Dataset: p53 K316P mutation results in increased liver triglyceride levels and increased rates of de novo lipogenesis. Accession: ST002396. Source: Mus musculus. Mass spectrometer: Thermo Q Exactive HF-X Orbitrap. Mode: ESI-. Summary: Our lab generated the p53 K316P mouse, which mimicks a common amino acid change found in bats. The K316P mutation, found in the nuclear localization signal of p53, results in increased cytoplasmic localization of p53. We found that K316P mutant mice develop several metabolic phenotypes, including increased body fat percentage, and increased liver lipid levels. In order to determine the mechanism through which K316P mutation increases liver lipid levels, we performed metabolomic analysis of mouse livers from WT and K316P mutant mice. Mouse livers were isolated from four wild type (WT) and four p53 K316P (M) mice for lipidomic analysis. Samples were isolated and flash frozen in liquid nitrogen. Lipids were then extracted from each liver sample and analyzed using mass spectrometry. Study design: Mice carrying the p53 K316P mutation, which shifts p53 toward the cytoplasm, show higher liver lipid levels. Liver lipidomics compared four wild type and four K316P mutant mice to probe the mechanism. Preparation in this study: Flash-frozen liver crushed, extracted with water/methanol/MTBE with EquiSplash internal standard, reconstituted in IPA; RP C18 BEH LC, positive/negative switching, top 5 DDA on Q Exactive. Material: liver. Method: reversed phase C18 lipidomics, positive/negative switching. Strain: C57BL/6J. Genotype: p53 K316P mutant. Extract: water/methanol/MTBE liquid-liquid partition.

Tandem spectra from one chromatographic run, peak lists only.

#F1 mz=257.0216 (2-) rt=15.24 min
mass:
213.014 228.989 216.989 217.937 236.996 61.004 61.001 92.959 187.843 151.786 160.543 83.220 157.521 196.050 50.753 114.139 77.891
Intensity:
999 169 165 103 102 95 87 75 73 71 71 70 69 65 64 62 59

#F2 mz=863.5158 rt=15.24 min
mass:
213.014 60.999 67.096 365.291 803.349 435.018 123.137
Intensity:
999 608 278 275 272 271 233

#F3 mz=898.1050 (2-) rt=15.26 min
mass:
227.201 679.387 216.591 1131.631 302.245 158.068 448.210 158.926 133.301
Intensity:
999 291 225 222 218 217 216 208 197

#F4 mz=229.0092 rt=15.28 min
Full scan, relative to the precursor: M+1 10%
mass:
229.009
Intensity:
999

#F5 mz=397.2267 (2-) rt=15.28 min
mass:
397.226 96.959 215.282 60.878 302.196 389.696 191.891 410.873 139.978 346.818 85.937 83.075 77.686
Intensity:
999 313 310 77 69 65 64 61 59 54 52 51 50

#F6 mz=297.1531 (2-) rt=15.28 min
mass:
297.153 276.987 183.012 256.982 217.219 228.989 256.026 60.710 248.997 184.019 183.138 58.618 89.168 84.834 118.029 208.392 188.219
Intensity:
999 87 83 76 48 37 29 29 24 23 22 17 17 16 16 15 15

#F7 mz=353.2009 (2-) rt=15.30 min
mass:
353.201 96.959 302.192 61.006 266.985 293.178 122.975 333.002 84.734 108.201 95.097 166.321 89.370
Intensity:
999 378 84 48 40 34 31 29 27 27 27 25 24

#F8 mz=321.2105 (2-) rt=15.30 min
mass:
321.210 96.959 254.986 300.991 216.866 92.995 252.988 146.276 233.004 50.688 160.829 60.727 66.595 70.203
Intensity:
999 484 83 78 76 31 30 28 28 27 26 25 24 23

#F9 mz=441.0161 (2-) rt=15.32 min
mass:
441.017 96.959 61.001 151.150 101.249 53.479 97.721 64.868 100.361 90.156 200.990
Intensity:
999 135 74 49 48 40 38 37 37 35 34

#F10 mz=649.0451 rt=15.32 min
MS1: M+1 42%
mass:
649.044 61.003 435.022 613.796 67.034 367.020 533.838 580.068 570.395
Intensity:
999 245 195 161 121 121 119 114 110

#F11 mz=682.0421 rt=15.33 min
mass:
453.035 682.036 213.015 61.009 327.657 639.062 145.144 210.103 70.931 432.766 144.816
Intensity:
999 572 519 482 352 344 314 288 282 281 273

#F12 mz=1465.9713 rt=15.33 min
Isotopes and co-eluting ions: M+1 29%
mass:
218.911 323.981 682.448 133.730
Intensity:
999 443 411 365

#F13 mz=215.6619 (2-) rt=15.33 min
mass:
125.872 194.987 166.992 218.901 128.995 60.647 157.862 166.505 169.261 61.373 51.102 77.023 51.166 60.651
Intensity:
999 857 738 627 409 402 295 269 259 240 220 207 207 195

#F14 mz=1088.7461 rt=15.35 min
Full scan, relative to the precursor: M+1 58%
mass:
1088.755 197.129 893.617 155.082 186.124 256.203 143.118 932.650 508.350 310.215 257.163 666.492 240.170 101.071 680.509 199.097 169.098 87.124
Intensity:
999 588 446 379 356 273 264 239 236 164 144 140 138 134 133 126 120 92

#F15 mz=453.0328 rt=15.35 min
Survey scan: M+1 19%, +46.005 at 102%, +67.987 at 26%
mass:
453.034 213.014 143.011 239.011 112.984 96.959 405.092 74.899 417.962 55.039
Intensity:
999 585 202 82 61 60 52 49 47 46

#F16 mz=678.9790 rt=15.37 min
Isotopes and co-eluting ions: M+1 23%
mass:
166.992 314.986 678.979 302.180 414.820 591.813 52.924 321.130 57.036
Intensity:
999 164 126 55 43 41 38 37 33

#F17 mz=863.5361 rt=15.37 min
mass:
61.008 213.014 302.242 711.345 758.572 853.827 587.328 151.191 296.910
Intensity:
999 869 869 594 499 425 373 370 369

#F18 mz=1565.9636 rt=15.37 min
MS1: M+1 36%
mass:
711.394 299.952 347.166 328.194 756.101 261.375
Intensity:
999 877 799 771 771 763

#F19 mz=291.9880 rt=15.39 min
mass:
228.025 291.987 61.007
Intensity:
999 947 35

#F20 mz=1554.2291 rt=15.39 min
mass:
1554.208 931.955 741.285 473.099 294.577 337.493 162.603 315.732 353.158 141.230 234.957
Intensity:
999 800 756 726 723 723 719 706 672 666 636

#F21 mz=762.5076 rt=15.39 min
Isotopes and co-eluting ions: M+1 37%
mass:
61.004 61.001 654.110 344.004
Intensity:
999 923 722 706

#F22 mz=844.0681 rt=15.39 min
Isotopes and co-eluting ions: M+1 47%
mass:
61.000 204.011 437.767 600.672 574.928 582.844 93.104 348.361
Intensity:
999 448 398 397 396 391 386 372

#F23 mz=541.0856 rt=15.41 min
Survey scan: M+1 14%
mass:
497.096 213.014 195.023 257.004 61.009 231.025 212.992 302.233
Intensity:
999 647 80 58 50 48 46 43

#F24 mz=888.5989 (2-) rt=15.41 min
mass:
227.201 774.489 888.596 788.515 898.587 774.992 302.187 766.495 652.390 709.390 199.169 766.980 817.278 196.769
Intensity:
999 329 182 170 162 161 160 156 149 142 136 130 111 99

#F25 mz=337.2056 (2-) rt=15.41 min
mass:
337.206 96.959 316.979 296.996 276.990 266.987 218.926 106.924 250.655 132.980 132.254
Intensity:
999 356 210 77 75 69 61 47 38 37 32

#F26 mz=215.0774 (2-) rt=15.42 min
mass:
194.988 166.992 218.917 125.872 195.006 182.859 128.995 147.212 60.647 202.896 61.420 153.128 93.851 186.998 86.666 144.816 73.578
Intensity:
999 616 496 469 312 296 268 258 243 221 215 214 203 202 200 184 174

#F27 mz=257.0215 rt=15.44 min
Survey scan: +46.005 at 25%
mass:
213.014 216.990 236.997 188.996 228.988 61.002 162.888 169.802
Intensity:
999 250 117 116 96 78 65 56

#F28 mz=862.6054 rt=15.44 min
mass:
302.242 213.014 61.011 713.164 353.065 117.108
Intensity:
999 920 790 526 347 325

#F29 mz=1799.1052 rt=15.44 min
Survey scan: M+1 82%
mass:
302.237 1799.093 622.937 429.377 146.213 128.697
Intensity:
999 569 334 289 283 250

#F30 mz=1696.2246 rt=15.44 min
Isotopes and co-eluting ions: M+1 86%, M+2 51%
mass:
249.706 578.612 470.408 1010.448 713.112 1602.919 125.991 198.213 172.256 117.636
Intensity:
999 966 965 927 911 893 819 756 714 704

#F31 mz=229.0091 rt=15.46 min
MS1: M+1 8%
mass:
229.009
Intensity:
999

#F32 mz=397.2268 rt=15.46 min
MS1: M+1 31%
mass:
397.227 96.959 290.988 376.983 339.198 233.005 204.008 201.224 61.994 238.181 220.192 115.147 99.093
Intensity:
999 471 87 86 77 75 75 73 69 65 64 58 58

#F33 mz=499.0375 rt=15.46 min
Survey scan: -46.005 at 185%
mass:
453.033 215.272 213.013 94.093
Intensity:
999 780 227 136

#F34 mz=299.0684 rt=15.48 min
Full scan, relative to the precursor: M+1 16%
mass:
257.021 278.986 299.069 216.893 213.013 238.992 259.001 253.251 232.984 250.995 185.007 173.125 194.986 202.143
Intensity:
999 608 485 207 106 79 71 69 68 67 64 55 48 48

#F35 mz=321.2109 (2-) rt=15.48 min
mass:
321.210 96.959 216.887 300.991 254.985 216.864 60.729 204.989 302.191 237.946 216.989 74.490 93.217 146.309
Intensity:
999 405 114 76 71 52 44 43 32 30 28 28 27 26

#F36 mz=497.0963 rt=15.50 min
mass:
213.014 497.097 61.005 257.004 171.983 195.023 307.844 326.763 388.454 81.975 93.057 82.970
Intensity:
999 451 95 93 85 75 43 42 42 40 37 36

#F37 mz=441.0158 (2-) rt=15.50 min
mass:
441.016 96.959 218.923 60.648 284.043 245.027 102.220
Intensity:
999 139 108 54 45 41 41

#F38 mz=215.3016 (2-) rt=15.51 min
mass:
194.987 166.992 125.872 195.006 128.995 182.859 60.744 116.995 164.997 123.773 68.456 60.747 71.580 74.668 64.535
Intensity:
999 615 478 372 355 308 220 219 181 172 161 156 138 137 133

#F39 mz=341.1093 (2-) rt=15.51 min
mass:
89.023 59.013 216.627 113.023 71.013 119.034 101.023 320.992 254.985 300.989 179.055 216.990 161.045 236.995 105.009 353.302 75.198 199.745
Intensity:
999 553 470 366 347 309 306 208 205 188 183 137 128 113 112 110 107 101

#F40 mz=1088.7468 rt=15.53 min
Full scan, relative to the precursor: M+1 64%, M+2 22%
mass:
197.129 186.124 155.081 893.616 256.202 143.117 101.071 1088.742 508.352 282.182 257.161 685.401 268.132
Intensity:
999 626 587 503 484 476 416 414 324 281 269 232 229

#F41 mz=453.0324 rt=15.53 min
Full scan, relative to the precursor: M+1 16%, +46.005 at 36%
mass:
453.035 213.014 143.011 302.238 61.010 239.012 96.959 112.984 353.000 128.871 56.068
Intensity:
999 490 260 94 88 62 58 54 49 48 43

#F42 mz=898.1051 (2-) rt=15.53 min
mass:
227.202 218.831 670.403 679.910 1205.287 177.490 851.719 153.217
Intensity:
999 830 382 342 340 315 313 304

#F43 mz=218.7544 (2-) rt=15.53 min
mass:
198.982 198.999 170.987 178.992 61.002 132.990 154.992 199.017 75.795 187.457 83.707 192.795 73.925 51.029 79.804 91.623
Intensity:
999 670 472 470 436 296 230 208 204 176 163 154 146 145 145 143

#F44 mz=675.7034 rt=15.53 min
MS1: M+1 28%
mass:
60.999 675.706 283.265 248.762 152.996 620.701 119.885
Intensity:
999 916 864 448 432 424 411

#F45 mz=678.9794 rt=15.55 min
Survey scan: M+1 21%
mass:
166.992 314.986 678.977 302.241 61.011 318.929 150.906 164.017
Intensity:
999 160 127 126 75 41 40 37

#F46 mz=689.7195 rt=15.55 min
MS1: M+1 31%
mass:
217.235 689.715 397.403 222.845 341.776 213.079 274.827
Intensity:
999 519 287 275 253 243 233

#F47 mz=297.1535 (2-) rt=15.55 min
mass:
297.153 183.012 256.984 217.230 276.991 228.989 248.997 60.711 261.190 183.138 236.997 256.024 57.559 135.204 281.639 137.237 133.358
Intensity:
999 91 73 71 62 47 29 28 24 23 23 21 20 20 18 18 16

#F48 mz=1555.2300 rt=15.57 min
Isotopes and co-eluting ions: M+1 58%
mass:
241.010 819.411 226.992 563.251 377.966 110.237 107.365
Intensity:
999 698 636 590 573 538 497

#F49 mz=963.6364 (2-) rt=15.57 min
mass:
227.202 210.017 709.793 1133.165 225.185 1802.249 140.752 185.357
Intensity:
999 933 365 291 263 251 248 198

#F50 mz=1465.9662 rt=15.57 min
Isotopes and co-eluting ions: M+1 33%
mass:
1424.267 1083.440 112.726 276.595 113.298 218.010
Intensity:
999 974 934 922 903 892

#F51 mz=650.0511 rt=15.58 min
mass:
60.999 650.047 53.215 102.501 71.312 59.596
Intensity:
999 920 490 449 442 386

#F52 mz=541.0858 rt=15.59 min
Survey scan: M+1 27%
mass:
497.095 213.014 195.023 257.003 61.007
Intensity:
999 777 83 58 45

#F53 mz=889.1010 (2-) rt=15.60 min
mass:
227.201 889.095 652.392 774.500 302.189 199.171 898.578 228.204 644.131 552.309 774.995 682.093 1555.347 747.763 252.233 241.867 161.916
Intensity:
999 246 207 181 159 138 122 112 102 101 100 78 77 70 68 68 62

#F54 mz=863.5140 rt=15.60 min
mass:
213.014 305.036 543.325 622.563 617.449 496.100
Intensity:
999 408 396 382 360 328

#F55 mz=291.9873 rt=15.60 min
mass:
291.987 228.025
Intensity:
999 987

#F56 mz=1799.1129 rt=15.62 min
mass:
217.940 1799.100 158.924 1499.988 997.653 358.685 275.390
Intensity:
999 842 801 383 363 344 313

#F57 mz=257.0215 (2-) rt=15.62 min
mass:
213.014 257.020 216.989 236.996 248.058 58.763 52.650 58.856 191.270 80.907
Intensity:
999 533 217 147 87 82 80 78 75 66

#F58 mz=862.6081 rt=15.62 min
mass:
213.014 61.010 711.826 534.911 61.007 420.404 152.149
Intensity:
999 899 814 603 569 538 504

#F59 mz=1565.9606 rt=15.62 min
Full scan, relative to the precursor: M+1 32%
mass:
302.238 1489.932 310.387 524.878 334.697
Intensity:
999 484 411 411 379

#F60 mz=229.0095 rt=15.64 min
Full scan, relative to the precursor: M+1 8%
mass:
229.009
Intensity:
999

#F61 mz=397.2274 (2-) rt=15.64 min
mass:
397.228 215.290 96.959 60.879 339.200 356.981 376.984 290.988 121.545 268.884 92.811 61.093 63.076 98.496
Intensity:
999 536 331 137 97 96 87 81 80 78 70 69 62 62

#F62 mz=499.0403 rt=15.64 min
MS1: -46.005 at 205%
mass:
453.036 302.227 143.010 213.013 126.099 481.423 80.092 90.910 251.217 96.960
Intensity:
999 184 163 144 126 125 123 113 112 106

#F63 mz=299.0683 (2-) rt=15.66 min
mass:
257.021 278.985 299.068 216.884 213.014 238.992 60.730 94.924 198.881 83.713 149.574 227.525 206.456 99.395
Intensity:
999 599 501 207 110 71 70 67 59 55 53 52 51 48

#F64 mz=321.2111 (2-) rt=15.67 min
mass:
321.210 96.959 300.988 254.986 280.984 252.990 302.188 61.002 80.964 240.988 226.357 115.019 149.529 102.229 72.770
Intensity:
999 532 110 84 61 50 48 39 28 26 26 25 24 24 22

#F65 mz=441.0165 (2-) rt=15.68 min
mass:
441.016 96.959 302.237 61.007 61.004 457.687 249.597 125.827 92.663 318.452 120.118 149.754 104.810 141.553 78.668 124.081
Intensity:
999 139 98 90 84 48 47 46 41 40 40 39 38 37 37 34

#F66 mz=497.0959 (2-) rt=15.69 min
mass:
213.014 497.096 257.006 61.010 195.023 171.983 222.729 324.105 212.167 104.896 63.855 96.449 66.752 135.148 63.480
Intensity:
999 569 90 89 75 66 53 51 49 49 47 45 45 43 43

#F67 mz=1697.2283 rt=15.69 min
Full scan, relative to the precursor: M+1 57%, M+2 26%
mass:
218.922 1622.346 302.264 356.220
Intensity:
999 477 399 333

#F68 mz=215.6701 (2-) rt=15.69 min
mass:
194.987 218.909 166.992 125.872 60.649 203.742 61.484 98.038 96.427 54.849 199.848 68.938
Intensity:
999 990 900 630 488 407 375 330 318 301 297 290

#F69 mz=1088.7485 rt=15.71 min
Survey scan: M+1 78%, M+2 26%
mass:
1088.741 893.622 197.129 155.082 508.352 932.657 143.118 256.203 737.534 186.124 257.163 228.173 765.687 282.181 706.492 614.487 406.390 101.071
Intensity:
999 575 527 300 279 198 192 167 165 164 122 120 117 113 113 108 106 96

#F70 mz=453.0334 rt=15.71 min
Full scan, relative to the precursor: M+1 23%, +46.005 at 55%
mass:
453.035 213.015 143.011 112.984 61.009 298.099 61.006 392.984 208.887 365.928 62.000
Intensity:
999 460 269 88 83 63 62 58 54 54 53

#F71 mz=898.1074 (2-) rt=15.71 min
mass:
227.202 679.404 199.170 237.055 158.925 243.199 336.969
Intensity:
999 378 331 310 303 290 255

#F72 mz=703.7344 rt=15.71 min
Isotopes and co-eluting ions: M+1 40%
mass:
61.002 703.729 51.065 53.027 238.023 294.954
Intensity:
999 798 664 537 506 501

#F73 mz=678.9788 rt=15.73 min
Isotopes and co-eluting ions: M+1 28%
mass:
166.992 314.986 302.189 61.010 678.977 61.013 239.781 113.020 201.017 91.978 138.884 50.032
Intensity:
999 194 183 98 93 51 50 49 47 43 41 41

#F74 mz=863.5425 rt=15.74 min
mass:
213.015 302.187 61.007 519.823 202.256 472.470 182.921 202.230 148.063 244.146 520.618 235.291
Intensity:
999 642 517 373 340 338 321 318 316 303 294 276
